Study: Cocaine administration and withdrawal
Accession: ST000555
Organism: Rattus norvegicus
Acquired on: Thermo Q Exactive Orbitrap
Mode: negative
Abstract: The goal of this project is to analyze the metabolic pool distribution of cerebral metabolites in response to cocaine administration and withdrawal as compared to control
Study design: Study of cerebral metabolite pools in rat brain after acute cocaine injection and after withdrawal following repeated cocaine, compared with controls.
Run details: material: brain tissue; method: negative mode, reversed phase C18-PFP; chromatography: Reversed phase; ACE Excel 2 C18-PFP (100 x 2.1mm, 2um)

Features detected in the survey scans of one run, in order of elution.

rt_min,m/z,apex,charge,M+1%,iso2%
1.72,761.1,1.1e4,-,-,-
1.72,467.1,7.7e3,-,-,-
1.72,229.2,5.2e3,-,-,-
1.73,239.1,1.1e4,-,-,-
1.73,244.2,5.7e3,-,-,-
1.73,194.2,5.3e3,-,-,-
1.73,257.1,3.1e4,-,-,-
1.73,238.1,2.5e4,-,-,-
1.73,125.1,1.8e4,-,-,-
1.73,274.1,1.1e4,-,-,-
1.73,281.2,9.9e3,-,-,-
1.73,454.2,7.8e3,-,-,-
1.73,263.2,7.7e3,-,-,-
1.74,258.2,3.2e4,-,-,-
1.74,267.1,1.7e4,1,23,-
1.74,854.2,9.2e3,1,48,30
1.74,388.1,5.6e3,1,33,-
1.75,400.2,2.3e4,1,25,-
1.75,549.3,7.5e3,-,-,-
1.76,256.3,1.5e4,-,-,-
1.76,362.1,1.1e4,1,23,-
1.76,469.3,1.0e4,1,32,-
1.76,468.2,6.5e3,-,-,-
1.76,508.0,5.2e3,-,-,-
1.77,383.1,2.7e4,1,30,-
1.77,131.0,1.5e4,-,-,-
1.77,719.3,8.9e3,1,54,20
1.77,513.9,8.4e3,-,-,-
1.77,696.0,8.3e3,1,47,27
1.77,562.2,1.8e4,1,27,-
1.77,695.2,5.4e3,-,-,-
1.77,782.2,5.3e3,-,-,-
1.78,267.1,2.3e4,-,-,-
1.78,187.1,5.6e3,-,-,-
1.78,148.1,5.4e3,-,-,-
1.78,531.2,5.3e3,-,-,-
1.79,313.1,2.0e4,-,-,-
1.79,542.0,1.6e4,-,-,-
1.80,257.1,3.1e4,-,-,-
1.80,252.2,2.0e4,-,-,-
1.80,545.0,1.1e4,-,-,-
1.80,550.0,8.4e3,-,-,-
1.80,374.0,6.1e3,-,-,-
1.80,352.2,5.8e3,-,-,-
1.80,738.8,2.0e4,-,-,-
1.80,458.3,1.4e4,1,36,-
1.80,684.2,1.3e4,1,39,-
1.80,467.1,8.8e3,-,-,-
1.80,751.1,6.2e3,-,-,-
1.80,200.1,6.1e3,-,-,-
1.80,978.9,6.0e3,-,-,-
1.81,662.9,1.4e4,1,39,-
1.81,976.9,1.2e4,1,38,-
1.81,551.1,6.9e3,-,-,-
1.82,900.0,3.1e4,1,60,-
1.82,190.1,2.8e4,-,-,-
1.82,130.1,2.5e4,-,-,-
1.82,609.2,2.1e4,1,23,-
1.82,390.1,1.6e4,1,24,-
1.82,593.3,9.6e3,-,-,-
1.82,592.3,6.1e3,-,-,-
1.82,599.9,5.2e3,-,-,-
1.83,395.2,1.4e4,-,-,-
1.83,573.5,7.2e3,-,-,-
1.83,610.2,6.7e3,-,-,-
1.83,705.0,6.0e3,1,48,-
1.84,712.0,8.8e3,1,72,-
1.84,153.1,1.0e4,-,-,-
1.84,419.2,9.8e3,-,-,-
1.85,758.9,1.8e4,1,66,-
1.85,443.2,1.4e4,-,-,-
1.85,444.1,1.1e4,-,-,-
1.85,187.1,9.3e3,-,-,-
1.85,374.2,5.2e3,-,-,-
1.86,436.2,2.6e4,1,27,-
1.86,240.0,2.2e4,-,-,-
1.86,593.0,1.9e4,1,24,-
1.86,341.1,1.0e4,1,27,-
1.87,386.2,8.6e3,-,-,-
1.87,270.1,6.7e3,-,-,-
1.87,420.2,5.3e3,-,-,-
1.87,536.2,6.4e3,-,-,-
1.87,304.2,6.0e3,-,-,-
1.88,352.1,1.5e4,-,-,-
1.88,541.9,8.9e3,-,-,-
1.89,775.0,9.8e3,1,33,-
1.89,905.2,6.4e3,-,-,-
1.90,356.0,2.4e4,-,-,-
1.90,492.2,6.1e3,-,-,-
1.91,241.1,9.3e3,-,-,-
1.91,125.1,6.8e3,-,-,-
1.91,526.3,2.2e4,1,22,16
1.91,331.1,1.2e4,-,-,-
1.91,551.2,1.2e4,-,-,-
1.91,332.1,8.1e3,-,-,-
1.91,602.3,6.4e3,1,39,-
1.91,333.2,5.6e3,-,-,-
1.92,219.3,1.1e4,-,-,-
1.92,315.2,9.9e3,-,-,-
1.92,239.1,7.3e3,-,-,-
